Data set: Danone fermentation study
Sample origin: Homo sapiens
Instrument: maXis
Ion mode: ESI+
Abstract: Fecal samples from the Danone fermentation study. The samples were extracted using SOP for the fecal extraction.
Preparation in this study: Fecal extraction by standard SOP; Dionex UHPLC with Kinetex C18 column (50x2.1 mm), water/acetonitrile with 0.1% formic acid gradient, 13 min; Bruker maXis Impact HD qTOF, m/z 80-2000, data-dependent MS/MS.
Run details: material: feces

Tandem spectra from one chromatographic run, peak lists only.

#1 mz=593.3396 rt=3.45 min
# MZ	Height
89.0604	248
117.0901	49
133.0861	454
144.0764	59
166.0901	100
177.1129	100
188.1040	90
199.1248	59
210.1147	139
211.1205	47
221.1375	62
232.1261	88
254.1438	54
276.1561	97
285.1638	65
337.1034	50
344.1758	90
345.1809	215
346.1846	85
365.1275	54
468.2502	262
469.2548	53
470.2645	68
590.8404	41
590.8686	51
591.3209	111
591.3698	46
593.3323	999

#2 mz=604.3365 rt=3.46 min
# MZ	Height
87.0384	33
89.0584	92
133.0887	43
143.1121	44
144.0763	75
177.1134	59
218.9968	28
232.1321	52
263.1729	31
265.1708	29
279.1467	29
289.1053	263
291.1555	40
337.0988	117
338.1076	45
365.1356	58
379.1086	30
434.1330	33
464.2298	30
593.3471	129
593.8387	97
594.3331	42
594.3715	30
601.3205	97
601.8511	105
602.3497	40
602.8272	39
604.3380	999

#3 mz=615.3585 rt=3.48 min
# MZ	Height
89.0614	362
117.0959	90
133.0855	999
144.0788	129
149.0556	136
164.1020	115
175.1010	111
177.1148	369
178.1108	150
210.1135	286
221.1388	171
232.1266	129
238.0251	88
243.0735	90
243.1542	143
250.1487	108
303.1266	145
337.1058	415
341.1717	90
343.1661	92
359.1280	88
420.2258	95
458.1714	92
465.2161	90
497.2267	95
612.3361	111
612.8795	242
615.3524	145

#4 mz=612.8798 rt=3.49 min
# MZ	Height
89.0600	999
133.0864	418
134.0935	183
144.0778	209
155.1028	157
166.0894	148
167.0609	125
168.0784	122
177.1129	334
181.0849	135
188.1053	209
210.1162	244
221.1363	138
232.1332	196
254.1232	122
254.1489	157
298.1638	125
337.1024	180
353.2224	119
354.1269	183
379.7971	119
385.1324	164
468.2478	206
594.3293	183
609.2283	170
610.3303	250
611.3283	151
611.3617	157

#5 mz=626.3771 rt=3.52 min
# MZ	Height
80.0551	135
87.0432	241
89.0610	476
133.0852	414
144.0777	135
146.0936	151
151.0415	104
177.1124	265
180.0989	166
211.1243	159
221.1395	246
283.1495	151
285.1548	133
301.1552	147
309.1765	151
326.1659	121
343.1646	159
344.1756	196
345.1781	294
468.2477	658
469.2471	234
470.2556	133
508.2141	107
516.7552	107
593.3356	999
594.3322	315
623.3605	123
624.3441	123

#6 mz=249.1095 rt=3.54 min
# MZ	Height
124.0851	695
131.0880	500
137.9618	369
147.1160	456
161.0948	999
169.0131	608
170.9910	347
177.0080	456
179.0045	434
180.0035	456
182.0576	434
193.0144	391
197.0070	565
199.0829	803
200.0797	695
215.0255	391
226.0390	500
226.0942	456
230.0756	456
230.1267	803
237.0563	717

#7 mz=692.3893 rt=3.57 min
# MZ	Height
144.0778	210
155.0993	110
177.1156	230
215.0682	176
247.1385	160
274.1709	117
285.0761	123
324.1438	120
337.1958	130
349.1902	150
362.1924	120
365.1306	230
375.1769	263
381.1076	120
381.2233	133
425.1548	113
459.0954	117
479.2426	153
489.2879	123
582.0388	153
584.4891	140
603.1363	117
681.8990	156
689.4099	140
689.9048	686
690.3244	143
690.3992	303
692.3867	999

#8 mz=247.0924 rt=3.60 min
# MZ	Height
105.0345	71
117.0903	61
125.0946	52
147.0800	81
152.0704	52
153.9911	61
160.0431	84
169.1070	71
185.0876	52
197.0098	74
203.0918	87
205.0721	74
210.1354	55
213.0351	55
222.1043	52
247.0932	999

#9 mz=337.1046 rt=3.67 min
# MZ	Height
215.0174	5
230.0754	7
335.0409	5
335.1836	123
337.1046	999

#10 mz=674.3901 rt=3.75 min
# MZ	Height
129.1520	21
163.0761	30
198.1167	21
212.1325	21
224.1286	21
250.1072	18
252.1496	18
257.1290	72
292.1869	24
306.2012	32
337.1058	57
343.1832	23
362.1804	20
365.1341	105
382.2180	39
391.1847	21
422.2166	17
423.2151	92
424.2239	154
425.2253	35
461.1190	17
476.1673	20
549.3052	193
550.3129	71
567.1787	20
595.3567	17
672.3734	31
674.3918	999

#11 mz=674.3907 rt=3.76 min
# MZ	Height
184.0971	15
197.1053	13
198.1179	14
225.1300	12
233.0823	13
239.1145	13
257.1284	105
258.1307	19
291.1731	25
292.1803	21
304.1823	24
331.1566	14
331.1881	14
335.1600	12
337.1041	55
343.1644	44
350.1808	26
351.1898	24
361.1924	16
365.1371	63
423.2121	53
424.2237	146
425.2228	55
549.3058	192
549.5301	15
550.3130	95
672.3638	13
674.3914	999

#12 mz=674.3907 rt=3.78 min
# MZ	Height
149.0633	13
163.0725	27
217.0990	9
257.1288	76
258.0909	9
258.1252	21
299.1771	10
335.2041	10
337.1054	59
340.9948	11
343.1675	9
343.2466	8
350.1870	11
365.1383	74
365.1916	11
422.2043	16
423.2143	41
424.2221	117
425.2274	17
490.3023	11
523.1170	10
549.2565	17
549.3073	118
550.2988	31
608.9426	9
671.3453	9
672.3731	28
674.3915	999

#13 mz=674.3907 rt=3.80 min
# MZ	Height
137.0966	43
175.0893	37
202.0694	42
213.1329	34
257.1255	70
277.0799	38
291.1776	33
303.1704	36
304.1840	42
313.0982	52
329.0263	37
330.0653	36
337.1015	64
343.1662	69
355.0465	34
365.1322	150
423.2152	120
424.2203	212
425.2281	69
426.2292	34
511.6589	35
515.1030	32
549.3018	328
550.3124	107
557.1161	39
593.1172	46
641.4000	37
674.3907	999

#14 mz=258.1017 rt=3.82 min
# MZ	Height
83.0475	124
84.9596	94
95.0869	168
99.0433	114
105.0322	218
106.0358	183
114.9978	119
121.0600	104
137.0109	119
149.0631	178
160.9927	109
163.0750	999
164.0784	549
167.0812	124
172.9544	178
173.1375	129
178.9935	134
197.0101	529
209.0681	99
215.0244	247
225.1540	99
236.1327	139
238.0786	114
240.1217	99
242.1050	109
253.0115	109
255.0502	529
258.1018	757

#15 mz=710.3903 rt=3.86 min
# MZ	Height
151.0748	66
159.1176	84
221.1161	66
225.1474	77
245.1418	114
276.1772	68
293.1302	175
317.1420	91
325.1231	64
331.1174	100
348.1606	71
365.1385	201
366.1461	96
367.2112	66
386.1817	102
394.1190	69
395.2015	69
460.2077	150
469.0401	71
474.9489	77
506.2081	75
585.2985	112
586.3088	150
696.9903	87
707.3640	68
708.3666	132
708.4186	167
710.3932	999

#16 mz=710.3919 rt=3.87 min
# MZ	Height
121.1009	69
163.0735	69
176.8127	72
215.1510	70
229.0390	67
244.1428	70
250.1006	67
291.1103	76
293.1206	92
293.2079	110
325.1525	74
338.2008	70
365.0950	63
365.1361	434
371.1842	63
385.1476	67
393.2265	98
399.0867	110
440.1459	69
455.7020	72
459.2168	108
460.2232	513
461.2266	112
471.1965	67
585.3093	249
586.3054	103
707.4061	108
710.3907	999

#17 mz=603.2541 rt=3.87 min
# MZ	Height
163.0764	25
213.1092	25
261.1102	262
263.1131	22
277.1282	21
313.0954	24
363.1758	27
365.1348	999
366.0695	22
366.1388	231
367.1314	51
368.1212	20
435.1499	28
486.3205	21
538.2590	21
601.1818	90

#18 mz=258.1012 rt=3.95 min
# MZ	Height
77.0579	18
105.0340	149
107.0383	17
117.0897	39
133.0164	14
139.0716	16
160.9924	64
163.0743	184
164.0787	169
165.0864	19
177.0711	41
179.0023	100
186.0785	22
189.0461	27
191.0591	26
197.0119	208
197.0841	174
206.0880	46
209.0706	62
211.0312	34
215.0233	315
216.0260	27
229.0798	14
239.1337	15
240.1295	41
241.1295	21
255.0531	30
258.1014	999

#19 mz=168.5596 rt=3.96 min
# MZ	Height
95.0492	32
105.0328	999
106.0381	114
112.9889	71
115.0063	37
116.0084	42
125.0908	32
130.9773	32
133.0180	90
148.0455	49
148.9926	54
149.0131	39
151.0221	44
157.0521	426
164.9731	37
166.0572	380
166.0933	59

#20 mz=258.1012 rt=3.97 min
# MZ	Height
105.0340	205
106.0359	32
117.0898	58
118.0945	22
123.0442	17
133.0172	18
145.0696	36
160.9902	101
163.0478	13
163.0761	160
164.0775	131
166.0564	13
179.0028	145
180.0037	21
189.0397	16
191.0596	65
197.0127	347
197.0826	205
198.0162	21
206.0891	98
209.0646	58
215.0226	489
216.0262	32
239.1274	19
240.1319	41
253.0379	15
255.0548	28
258.1009	999

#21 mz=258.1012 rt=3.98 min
# MZ	Height
99.0803	23
105.0332	228
106.0366	32
117.0886	67
118.0940	39
133.0183	20
145.0706	51
151.0282	20
160.9918	157
163.0753	150
164.0785	225
179.0013	168
191.0567	46
197.0102	324
197.0828	304
206.0867	150
207.0541	22
209.0682	83
215.0218	463
216.0267	56
218.0737	20
233.0318	28
238.0866	22
239.1273	28
240.1327	46
249.1015	25
255.0519	21
258.1019	999

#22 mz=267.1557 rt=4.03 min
# MZ	Height
95.0832	52
105.0353	128
123.0430	31
138.0606	40
139.1101	40
143.9960	37
149.0610	48
161.9702	42
163.0738	34
163.1148	29
164.9843	39
165.0871	34
182.9739	36
194.1198	50
207.0308	34
207.1367	29
212.9840	44
215.0263	34
221.0635	31
225.1075	40
234.1406	34
245.1629	42
250.9903	53
253.0167	66
254.0847	37
255.0870	50
256.1416	50
267.1558	999

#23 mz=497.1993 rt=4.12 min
# MZ	Height
117.0719	26
175.1076	21
259.0938	508
260.0978	52
261.1090	999
262.1121	82
317.1349	22
377.1525	21
437.1774	119
497.1998	553

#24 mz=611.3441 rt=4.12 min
# MZ	Height
108.0782	131
122.0980	81
142.0878	77
150.0903	435
151.1007	77
167.0654	104
168.1037	665
180.1043	197
228.0773	81
233.1709	91
261.1055	85
267.1569	110
276.1735	139
293.1548	143
293.1859	993
294.1885	267
365.1340	133
375.0500	83
375.1730	135
375.2043	95
376.1973	102
378.0374	85
391.2062	95
393.0632	141
393.6596	87
609.2952	87
609.3255	145
611.3507	999

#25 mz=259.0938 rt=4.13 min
# MZ	Height
215.0246	6
259.0939	999

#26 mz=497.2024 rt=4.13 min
# MZ	Height
259.0453	26
259.0930	999
260.0962	107
261.1093	737
262.1121	107
263.1199	24
377.1549	20
437.1776	34
497.1986	172

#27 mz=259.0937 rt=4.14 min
# MZ	Height
179.0003	5
259.0942	999

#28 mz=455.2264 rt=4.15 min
# MZ	Height
83.0863	32
125.0846	33
147.1145	46
161.1342	42
162.0658	36
189.0377	34
209.1167	39
212.0967	59
218.1290	33
248.1073	39
255.2075	42
267.1219	137
278.0703	34
287.8102	36
309.1533	48
327.2012	30
331.2223	32
334.1035	68
341.1060	34
357.1222	30
368.9551	41
374.1870	36
399.1194	32
437.3336	36
438.2508	34
453.1982	41
453.2742	57
455.2272	999

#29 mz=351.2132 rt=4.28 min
# MZ	Height
78.0604	68
105.0235	52
118.9198	48
137.0380	46
143.1062	52
147.0872	46
163.0791	68
183.1271	56
192.1080	52
197.1176	62
221.1147	52
229.0806	66
231.0935	56
247.1262	46
251.1143	52
269.1934	52
272.0888	54
274.1272	50
275.1218	52
275.1623	82
277.0543	54
278.0782	62
285.0614	76
292.1562	60
313.2868	64
349.1500	76
349.1931	254
351.2159	999

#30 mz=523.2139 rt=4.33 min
# MZ	Height
83.0490	51
105.9070	60
120.0850	72
145.0966	77
159.0812	46
184.0725	59
198.0174	51
201.1239	132
219.1352	48
238.1095	51
239.1271	74
247.0952	59
303.1689	46
332.0482	48
343.1460	56
401.2642	48
403.1697	74
444.0713	55
460.3352	55
463.1971	142
487.3387	51
504.3587	46
505.2736	52
507.4958	65
520.2905	90
521.2309	59
521.3389	116
523.2125	999

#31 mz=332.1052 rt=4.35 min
# MZ	Height
81.0687	19
105.0344	76
106.0381	21
128.0434	19
140.0145	286
141.0079	25
143.0068	27
149.0598	925
150.0611	22
158.0224	32
177.0289	292
195.0352	30
251.1348	23
276.0445	73
311.0434	21
312.2068	21
313.2364	31
315.2530	19
332.1061	999

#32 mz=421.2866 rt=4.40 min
# MZ	Height
125.0971	438
143.1103	383
151.1485	561
152.9898	411
153.1092	356
166.0920	452
180.9932	588
197.0056	465
199.1189	397
221.1298	370
222.0721	452
223.1721	411
233.0616	465
237.0587	643
245.0476	438
247.0905	438
253.1275	383
273.0230	383
275.1775	452
283.1231	424
285.0375	493
310.1218	438
325.0951	370
400.6871	534
405.2223	561
419.0496	383
419.2275	849
419.2709	999

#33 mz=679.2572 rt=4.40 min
# MZ	Height
99.0752	39
149.0579	35
151.9860	38
229.7468	39
246.0755	40
246.1514	39
267.1212	38
271.0233	36
337.1057	461
337.1924	42
338.1024	203
343.1648	55
356.2264	36
365.0333	35
365.1352	999
366.0561	38
366.0799	40
366.1046	38
366.1415	346
367.1457	68
367.1730	71
367.2312	77
369.1926	42
400.7241	46
439.2349	36
558.4421	36
677.0280	42
677.3768	71

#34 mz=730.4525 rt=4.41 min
# MZ	Height
146.1098	25
157.0996	28
221.1291	28
285.1924	27
313.1522	38
313.1909	37
337.1044	38
345.1717	29
385.1700	38
386.2429	30
411.2188	25
415.0193	25
417.1931	28
417.2713	33
463.7780	25
469.0616	32
479.2816	34
480.2812	122
481.2903	36
497.2000	27
511.3114	34
605.3714	151
606.3729	139
607.3714	33
678.7405	27
727.4161	27
728.4239	56
730.4543	999

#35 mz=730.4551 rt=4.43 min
# MZ	Height
141.0960	18
239.1271	16
261.1091	26
267.1797	16
284.1621	18
313.1940	101
314.1969	19
343.1669	48
353.1721	19
360.2451	39
419.2693	15
420.2641	20
438.2755	33
478.2646	18
479.2795	34
480.2861	160
481.2835	51
531.3120	21
550.6219	20
568.2545	20
605.3186	19
605.3685	64
606.3643	35
607.3622	20
684.2618	17
727.2674	17
728.4490	16
730.4526	999

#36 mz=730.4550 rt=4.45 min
# MZ	Height
79.0522	35
126.0872	37
151.0081	31
164.0736	48
177.0565	44
313.1829	93
337.0982	36
369.1907	31
378.2510	33
417.2276	32
422.1843	38
438.2830	40
467.6980	34
470.2738	39
478.2611	53
479.2742	41
480.2856	112
487.3390	47
552.6343	34
554.1858	44
557.2112	32
605.3647	190
606.3685	34
609.2484	32
634.2505	31
666.3531	34
728.4470	37
730.4531	999

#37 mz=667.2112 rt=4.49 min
# MZ	Height
147.0421	21
337.1045	451
338.1056	67
352.9627	31
353.0992	999
354.1042	199
355.1084	45

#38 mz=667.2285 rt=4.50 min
# MZ	Height
165.0966	22
166.0928	21
170.0753	20
201.1239	20
211.1611	20
229.1369	23
337.1032	419
338.1086	125
351.1782	21
351.2094	21
353.0987	999
354.1037	134
355.1160	57
367.1526	22
487.8168	25

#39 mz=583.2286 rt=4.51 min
# MZ	Height
126.0982	204
130.0670	141
163.0750	155
178.9871	150
198.1013	170
216.1220	175
219.1378	141
251.0856	199
265.0833	160
267.1562	388
273.0325	223
321.1628	199
343.1570	204
343.1799	160
359.0788	155
365.1367	141
389.1667	141
403.1664	403
409.0080	165
412.1685	170
463.1983	694
509.1138	218
509.1994	150
523.2184	999
524.2271	320
580.3572	359
581.1745	141
581.2173	160

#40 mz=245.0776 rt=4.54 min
# MZ	Height
105.0306	78
121.0262	45
124.0867	63
133.0997	48
176.9838	45
198.0101	60
199.0650	68
214.1537	70
215.0193	50
215.1537	130
216.1493	85
235.0872	48
242.2880	48
242.9299	60
243.1116	80
245.0759	999

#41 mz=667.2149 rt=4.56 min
# MZ	Height
168.0843	20
169.1015	62
227.1448	52
228.1452	26
261.1089	29
287.1602	38
335.1850	52
335.2197	147
337.0332	21
337.0590	29
337.1045	999
338.1079	171
339.1140	43
351.2149	21
353.1000	935
353.2324	25
354.1028	162
369.1603	32
429.1854	22
489.2138	26
527.2533	20
549.2287	43
572.8584	24
609.2558	109
611.2541	34
647.4579	21
665.3297	23

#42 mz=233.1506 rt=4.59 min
# MZ	Height
105.0331	291
113.0601	133
132.8757	59
133.0661	71
137.0210	282
138.0432	68
146.0881	59
151.8044	102
153.0276	84
159.1055	62
193.0301	96
195.9436	68
200.9782	68
209.0296	102
215.0275	257
218.0702	142
219.0565	62
220.1274	80
226.8498	77
231.0146	59
233.1515	999

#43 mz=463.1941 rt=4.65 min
# MZ	Height
123.1173	14
127.0739	11
129.0512	13
143.0497	14
149.0484	18
191.0794	13
199.1465	12
211.0884	20
233.0808	15
249.1512	12
249.2177	13
269.0237	13
287.1457	14
299.2031	16
305.1404	14
316.3468	12
329.8537	17
347.1086	112
365.0374	23
379.6838	13
411.0223	14
419.6703	13
445.3064	12
460.2451	13
461.2025	12
461.2497	29
461.2977	26
463.1931	999

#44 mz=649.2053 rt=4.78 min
# MZ	Height
335.0879	331
336.0897	54
337.1043	999
338.1066	184
339.1049	37

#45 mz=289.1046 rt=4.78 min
# MZ	Height
89.0554	69
114.0603	84
123.0397	52
123.0723	78
124.1210	55
131.0867	52
136.1145	55
147.1208	78
149.0919	61
150.0601	95
165.1073	69
169.0703	52
172.9535	61
174.1344	55
193.0851	69
204.1093	55
220.0643	87
227.1863	75
233.1058	46
239.0718	66
241.1276	110
249.1036	69
258.1639	95
266.1111	90
269.1030	118
285.0634	81
287.1862	127
289.1051	999

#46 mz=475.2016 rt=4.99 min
# MZ	Height
81.0664	101
105.0315	361
117.0892	209
149.0225	429
149.0594	631
150.0359	152
151.0287	108
160.1162	108
161.0351	246
163.0741	999
173.1269	142
193.0859	206
233.0761	175
234.0816	209
275.1198	155
314.1683	105
317.1443	132
355.1591	118
361.1415	115
380.1855	122
386.7161	122
415.1804	236
419.2461	179
423.6956	125
472.3365	108
473.2538	138
473.3674	526
475.2014	807

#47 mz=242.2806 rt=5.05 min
# MZ	Height
81.0696	55
85.1014	87
105.0299	41
122.0334	36
135.0849	41
149.0594	34
163.0245	41
163.1163	55
165.0904	49
167.0847	64
167.1041	53
184.1008	43
187.1531	32
197.1871	36
207.0991	34
242.2844	999

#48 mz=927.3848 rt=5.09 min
# MZ	Height
129.0744	44
131.0836	40
169.1013	33
178.0775	32
181.1033	37
183.1186	51
205.1032	45
247.1335	48
247.9334	31
307.1952	42
323.1985	32
365.2124	44
447.2287	39
448.2246	31
507.2361	44
567.2584	55
568.2744	44
628.2817	31
687.2973	56
747.3354	53
748.3200	44
807.3367	152
867.3670	342
868.3633	86
875.8707	31
923.0120	189
924.0289	91
927.3843	999

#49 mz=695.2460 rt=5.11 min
# MZ	Height
337.1050	233
338.1099	58
379.1284	34
381.1301	999
382.1298	145
383.1325	29
423.1715	22
487.1822	23
693.4434	22

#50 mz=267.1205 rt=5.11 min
# MZ	Height
78.0721	61
81.0738	39
99.1156	83
133.0987	59
137.0908	37
145.0206	48
147.1189	55
155.1056	61
177.1647	61
178.9837	81
196.9688	42
199.0664	37
208.0804	50
211.0544	46
213.0706	46
213.1873	48
214.9962	53
215.0188	77
221.0945	70
224.1393	120
236.0877	53
246.1256	46
249.1790	42
253.1086	48
257.0769	57
265.1381	53
265.1823	39
267.1188	999

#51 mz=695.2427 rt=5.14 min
# MZ	Height
335.2196	23
337.1039	118
338.1053	44
341.1898	25
381.1293	999
382.1342	270
383.1369	30
693.4318	20
